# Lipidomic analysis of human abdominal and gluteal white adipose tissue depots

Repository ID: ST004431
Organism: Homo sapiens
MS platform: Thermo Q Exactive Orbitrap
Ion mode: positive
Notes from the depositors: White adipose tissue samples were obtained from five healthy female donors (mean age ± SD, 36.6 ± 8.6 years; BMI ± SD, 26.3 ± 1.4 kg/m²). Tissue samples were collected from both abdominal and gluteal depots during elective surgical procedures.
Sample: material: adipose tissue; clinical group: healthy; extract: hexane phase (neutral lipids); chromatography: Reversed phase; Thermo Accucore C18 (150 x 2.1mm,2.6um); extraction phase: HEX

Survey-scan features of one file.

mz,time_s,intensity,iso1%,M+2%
259.9161,749,6.4e4,-,-
711.5974,749,5.9e4,-,-
626.5367,752,8.9e5,45,-
631.4925,752,5.3e5,48,-
654.5690,752,1.9e5,44,-
647.4656,752,1.6e5,-,-
469.3297,752,1.4e5,-,-
538.5207,752,1.2e5,-,-
579.4282,752,6.2e4,-,-
551.5521,754,2.4e5,-,-
724.6087,754,1.6e5,-,-
573.5338,754,1.5e5,-,-
270.2796,754,7.6e4,-,-
359.2052,754,6.8e4,-,-
699.5974,754,6.3e4,-,-
685.5825,754,6.3e4,-,-
386.8787,754,5.6e4,-,-
330.0089,754,5.1e4,-,-
417.3462,757,9.9e4,-,-
461.3642,757,5.7e4,-,-
479.1076,757,5.5e4,-,-
268.1994,757,5.2e4,-,-
529.4629,760,4.5e5,33,-
597.4867,760,3.9e5,-,-
624.5576,760,2.7e5,-,-
629.5133,760,2.0e5,-,-
261.0929,760,5.9e4,-,-
374.0636,760,5.5e4,-,-
363.3109,760,5.2e4,-,-
922.2922,762,4.6e5,82,74
738.6255,762,4.2e5,50,-
568.4286,762,2.8e5,-,-
605.5858,762,1.5e5,-,-
271.2272,762,9.0e4,-,-
337.2353,762,6.0e4,-,-
652.5523,765,8.6e5,43,-
657.5079,765,5.6e5,66,-
603.4972,765,4.8e5,35,-
743.5809,765,3.3e5,47,-
598.5416,765,3.1e5,-,-
678.5677,765,3.0e5,-,-
769.5962,765,2.6e5,-,-
673.4814,765,1.6e5,-,-
680.5828,765,1.3e5,-,-
375.8446,765,5.9e4,-,-
363.2531,765,5.8e4,-,-
717.5652,768,1.7e5,45,-
649.5179,768,1.7e5,-,-
609.5941,768,1.3e5,-,-
795.6122,770,2.8e5,53,-
712.6096,770,2.4e5,46,-
644.5623,770,2.3e5,46,-
683.5232,770,1.9e5,48,-
453.1667,770,6.5e4,-,-
577.4813,773,2.3e5,-,-
770.5995,773,1.4e5,-,-
253.1803,773,6.3e4,-,-
334.8760,773,6.1e4,-,-
520.3335,773,5.3e4,-,-
790.6566,776,4.2e5,51,-
704.5829,776,3.3e5,47,-
714.5884,776,3.1e5,40,-
614.5357,776,2.5e5,45,-
619.4921,776,1.5e5,-,-
454.2935,776,9.0e4,-,-
494.8307,776,6.5e4,-,-
453.8626,776,6.3e4,-,-
686.4979,776,6.0e4,-,-
642.4721,776,6.0e4,-,-
328.0119,776,5.7e4,-,-
598.4453,776,5.5e4,-,-
359.8593,776,5.5e4,-,-
295.2122,776,5.5e4,-,-
514.3776,776,5.5e4,-,-
419.3525,778,1.0e6,25,-
531.4782,778,9.1e5,36,-
562.5204,778,4.9e5,37,-
764.6411,778,4.6e5,46,-
284.8703,778,6.9e4,-,-
557.4458,778,5.7e4,-,-
640.5534,781,9.8e4,-,-
317.1154,781,8.9e4,-,-
439.8167,781,7.6e4,-,-
943.7382,781,7.1e4,-,-
916.7971,781,6.6e4,-,-
429.8443,781,5.9e4,-,-
328.3214,781,5.5e4,-,-
659.4825,784,1.3e5,-,-
696.5775,784,9.3e4,-,-
391.1078,784,7.8e4,-,-
277.2166,784,6.1e4,-,-
591.3973,786,4.3e5,-,-
709.5429,786,1.5e5,47,-
394.3022,786,1.4e5,-,-
530.5155,786,1.3e5,-,-
427.8472,786,9.2e4,-,-
725.5204,786,8.2e4,-,-
385.1545,786,8.2e4,-,-
535.4729,786,7.9e4,-,-
349.0606,792,1.0e5,-,-
